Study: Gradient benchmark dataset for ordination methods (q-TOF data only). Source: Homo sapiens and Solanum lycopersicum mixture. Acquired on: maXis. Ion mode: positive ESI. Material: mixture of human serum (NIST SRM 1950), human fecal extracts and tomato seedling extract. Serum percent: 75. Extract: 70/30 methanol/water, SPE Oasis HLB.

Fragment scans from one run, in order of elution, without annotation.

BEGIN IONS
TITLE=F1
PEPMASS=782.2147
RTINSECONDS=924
184.0744 100
299.0620 4
357.0681 5
END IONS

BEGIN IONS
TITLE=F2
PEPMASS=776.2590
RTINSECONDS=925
167.0562 15
223.0648 41
225.0439 16
281.0523 9
285.0096 31
297.0844 10
299.0615 60
300.0639 15
355.0708 100
356.0710 29
357.0665 18
359.0284 48
360.0284 12
371.1011 22
372.1028 10
373.0818 11
429.0903 16
430.0886 10
END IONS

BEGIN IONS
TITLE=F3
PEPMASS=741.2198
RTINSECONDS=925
149.0455 14
167.0567 39
221.0874 7
225.0453 24
239.0960 31
281.0518 12
285.0109 10
299.0624 100
300.0634 23
301.0606 11
341.0190 9
344.9783 16
345.9767 7
355.0723 13
359.0302 45
360.0299 14
361.0286 11
415.0375 14
END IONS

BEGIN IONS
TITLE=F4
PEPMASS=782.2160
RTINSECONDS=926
184.0743 100
185.0786 6
356.0685 5
357.0712 5
END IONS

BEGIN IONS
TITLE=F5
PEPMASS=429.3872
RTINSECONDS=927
95.0892 5
121.0992 5
135.0795 7
137.0983 10
149.0971 24
163.1140 15
165.0918 100
166.0929 12
173.1303 6
177.0924 28
177.1295 6
187.1132 5
191.1086 16
203.1107 5
204.1121 9
205.1219 19
219.1358 11
233.1545 7
END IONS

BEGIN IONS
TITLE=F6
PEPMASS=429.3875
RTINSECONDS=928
135.0814 5
137.0977 5
149.0976 16
163.1140 17
165.0921 100
166.0955 10
175.1121 6
177.0919 28
177.1275 5
187.1125 5
191.1078 19
205.1238 17
219.1400 10
233.1541 5
END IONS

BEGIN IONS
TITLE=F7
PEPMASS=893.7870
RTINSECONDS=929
163.1148 6
165.0919 28
166.0958 5
429.3716 100
430.3760 29
END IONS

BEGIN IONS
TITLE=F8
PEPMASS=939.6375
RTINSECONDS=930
313.2718 58
338.2745 39
577.5094 43
659.3648 78
660.3690 48
683.3696 100
777.5571 53
END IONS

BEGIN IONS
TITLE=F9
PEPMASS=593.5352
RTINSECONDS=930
95.0870 15
97.1040 8
109.1006 14
121.1013 6
123.1179 5
147.1221 6
163.1476 6
189.1698 5
193.1590 5
245.2281 7
257.2574 5
263.2448 6
313.2743 100
314.2738 16
337.2762 64
338.2771 22
575.5027 17
576.5101 6
END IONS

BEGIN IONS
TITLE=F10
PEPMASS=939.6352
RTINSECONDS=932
264.2436 14
313.2896 8
314.2791 12
337.2744 23
365.1053 12
659.3616 54
660.3652 16
683.1791 8
683.2653 10
683.3613 100
684.3808 25
777.5513 13
END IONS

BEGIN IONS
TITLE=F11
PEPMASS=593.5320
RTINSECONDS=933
95.0868 7
107.0892 6
121.1042 6
123.1178 6
137.0983 4
137.1353 5
147.1150 4
239.2401 10
245.2255 9
257.2461 4
263.2396 14
310.3152 4
313.2742 100
314.2779 15
337.2733 77
338.2779 15
575.5034 15
576.5061 8
END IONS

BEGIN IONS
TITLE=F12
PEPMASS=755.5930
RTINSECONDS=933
85.1039 6
147.0811 7
149.1329 9
175.1358 14
184.0739 52
221.2202 6
239.2327 10
245.2184 8
263.2383 10
264.2435 12
276.2666 7
313.2718 100
314.2762 30
337.2739 85
338.2733 16
575.5071 38
576.4971 12
737.5305 7
END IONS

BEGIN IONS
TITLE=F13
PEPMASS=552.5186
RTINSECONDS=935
109.0981 5
119.0889 8
233.2249 5
250.2517 23
262.2545 100
263.1628 5
263.2576 17
264.2638 9
278.2574 5
280.2623 10
550.6251 14
END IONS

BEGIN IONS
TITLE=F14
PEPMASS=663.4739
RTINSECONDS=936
383.1409 12
439.2036 43
440.2060 8
495.2654 100
496.2705 25
497.2702 4
551.3278 51
552.3333 19
607.3887 21
608.3920 8
END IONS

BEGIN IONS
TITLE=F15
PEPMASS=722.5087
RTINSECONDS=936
149.0009 15
331.2052 5
383.1462 7
439.2023 19
440.2007 5
495.2662 100
496.2659 29
551.3290 83
552.3278 36
595.4752 13
607.3916 52
608.3907 32
609.3943 4
611.4543 6
663.4554 29
664.4612 15
665.4563 4
685.4377 39
END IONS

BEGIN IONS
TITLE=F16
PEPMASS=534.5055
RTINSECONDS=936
183.0962 4
217.1264 4
250.2547 8
262.2536 39
263.2524 11
280.2714 4
281.2974 10
282.2783 100
291.1745 4
296.1588 5
299.3054 13
365.1639 5
END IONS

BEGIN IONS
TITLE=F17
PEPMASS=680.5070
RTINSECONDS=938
107.0898 7
439.2036 28
467.3200 6
495.2668 100
496.2701 27
551.3258 74
552.3377 23
569.4594 5
607.3941 41
608.3337 6
608.3853 14
609.3970 10
663.4449 18
664.4521 10
665.4659 6
END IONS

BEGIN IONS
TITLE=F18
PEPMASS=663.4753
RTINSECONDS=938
383.1401 9
439.2035 36
440.2051 10
495.2649 100
496.2682 31
497.2718 6
551.3280 50
552.3312 19
607.3893 23
608.3936 10
END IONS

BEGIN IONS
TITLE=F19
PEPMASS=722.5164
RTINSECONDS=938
439.2025 24
440.2030 7
495.2667 98
496.2681 36
497.2751 5
551.3281 100
552.3327 34
553.3349 8
607.3896 74
608.3936 29
609.3982 5
663.4515 40
664.4586 19
685.4352 37
END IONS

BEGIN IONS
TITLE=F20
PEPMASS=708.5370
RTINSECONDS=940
134.9826 13
383.1428 5
439.2070 19
495.2639 100
496.2727 30
497.2696 7
551.3289 75
552.3308 26
553.3337 7
573.4856 10
574.4897 5
595.4649 16
596.4706 9
607.3918 63
608.3946 25
609.4012 6
663.4544 48
664.4573 23
END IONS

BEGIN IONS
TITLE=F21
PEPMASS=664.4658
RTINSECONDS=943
383.1401 10
439.2030 39
440.2066 11
495.2657 100
496.2684 35
497.2711 6
551.3276 53
552.3311 19
553.3358 5
607.3904 23
608.3922 9
END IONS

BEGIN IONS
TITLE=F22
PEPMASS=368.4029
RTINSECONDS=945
130.1628 100
218.0939 67
256.2656 31
257.2617 36
275.0844 33
312.3184 54
313.3365 31
END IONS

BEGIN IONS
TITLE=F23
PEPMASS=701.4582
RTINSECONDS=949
95.0773 24
109.1009 16
135.1175 18
137.1395 15
184.0775 55
225.0508 22
239.2355 25
243.2151 15
261.2224 17
295.1953 14
371.1084 16
573.4888 100
574.4930 22
END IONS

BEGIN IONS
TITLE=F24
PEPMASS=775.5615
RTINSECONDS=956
91.0379 8
184.0693 13
239.2352 10
243.0833 6
257.2507 5
313.2717 18
314.2758 8
331.2670 5
335.2538 7
475.3143 7
493.2703 6
497.3103 100
498.3140 39
499.2690 6
499.3104 5
519.2350 7
519.2891 97
520.2927 31
END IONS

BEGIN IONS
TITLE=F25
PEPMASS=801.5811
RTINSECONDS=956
115.0784 22
139.1534 15
197.0768 17
337.2716 45
521.3082 100
522.3140 69
523.3190 46
END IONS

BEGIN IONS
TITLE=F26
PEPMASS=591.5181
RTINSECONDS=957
95.0845 12
109.1027 10
121.1018 9
135.1178 10
147.1172 8
149.1340 15
159.1192 10
173.1342 11
187.1491 8
239.2379 10
243.2105 13
261.2216 51
262.2251 12
313.2742 100
314.2768 20
317.2472 8
335.2568 61
336.2618 16
END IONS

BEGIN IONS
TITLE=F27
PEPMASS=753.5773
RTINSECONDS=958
109.1018 9
149.1345 10
173.1330 9
239.2356 10
243.2132 13
261.2225 74
262.2321 7
279.2351 6
289.2186 9
313.2749 93
314.2790 19
317.2430 8
335.2580 100
336.2660 12
351.2449 7
443.2745 12
573.4935 10
574.4929 9
END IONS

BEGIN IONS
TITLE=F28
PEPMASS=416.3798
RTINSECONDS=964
122.0753 10
123.0801 5
150.0686 22
151.0760 100
152.0810 13
177.0925 10
191.1087 26
192.1113 6
END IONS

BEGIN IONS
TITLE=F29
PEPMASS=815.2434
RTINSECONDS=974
149.0472 9
167.0577 51
169.0608 10
225.0440 22
239.0971 63
281.0531 13
285.0105 44
299.0616 74
300.0595 25
355.0683 100
356.0690 32
357.0685 14
359.0237 21
360.0184 11
361.0256 12
373.0788 11
415.0350 19
418.9891 9
END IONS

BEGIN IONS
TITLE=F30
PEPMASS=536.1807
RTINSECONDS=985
167.0572 22
168.0553 16
225.0322 6
225.0555 7
281.0493 10
281.2989 9
282.0547 11
282.2792 80
283.2811 15
299.0603 100
299.3116 14
300.0620 12
301.0527 9
344.9786 17
345.9772 6
359.0227 13
381.7881 7
415.0372 10
END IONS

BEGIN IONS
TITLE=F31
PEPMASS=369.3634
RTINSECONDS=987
93.0720 18
95.0876 29
105.0714 30
107.0857 40
109.1003 25
119.0859 48
121.1013 16
133.1003 38
135.1177 43
147.1169 100
149.1322 17
159.1178 19
161.1337 73
162.1378 15
173.1335 20
175.1478 41
201.1636 21
215.1797 32
END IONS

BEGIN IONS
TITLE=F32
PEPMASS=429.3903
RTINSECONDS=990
107.0846 7
135.0800 10
137.0985 10
149.0970 9
159.1163 8
163.0884 7
163.1144 10
164.0845 15
165.0925 100
175.1164 18
177.0907 19
178.0990 7
191.1096 35
205.1247 39
205.1599 7
233.1541 7
275.2002 7
289.2125 9
END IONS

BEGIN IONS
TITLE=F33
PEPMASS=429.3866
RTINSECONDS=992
137.0968 4
149.0974 8
163.1118 12
164.0842 17
165.0919 100
166.0956 10
175.1125 5
177.0921 13
187.1116 5
191.1075 17
201.1296 6
205.1237 19
219.1395 9
233.1551 5
END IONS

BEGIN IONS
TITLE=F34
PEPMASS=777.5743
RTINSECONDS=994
109.1024 22
123.1344 18
337.2824 19
497.3025 85
498.3221 17
521.3071 100
522.3131 27
END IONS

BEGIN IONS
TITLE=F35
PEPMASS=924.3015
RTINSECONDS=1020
167.0619 15
223.0706 21
225.0516 10
239.1054 9
285.0192 19
299.0724 46
300.0712 10
355.0824 100
356.0847 36
357.0822 15
358.0840 10
359.0415 63
360.0414 15
371.1125 43
372.1133 21
373.0999 11
429.0990 26
430.1069 14
END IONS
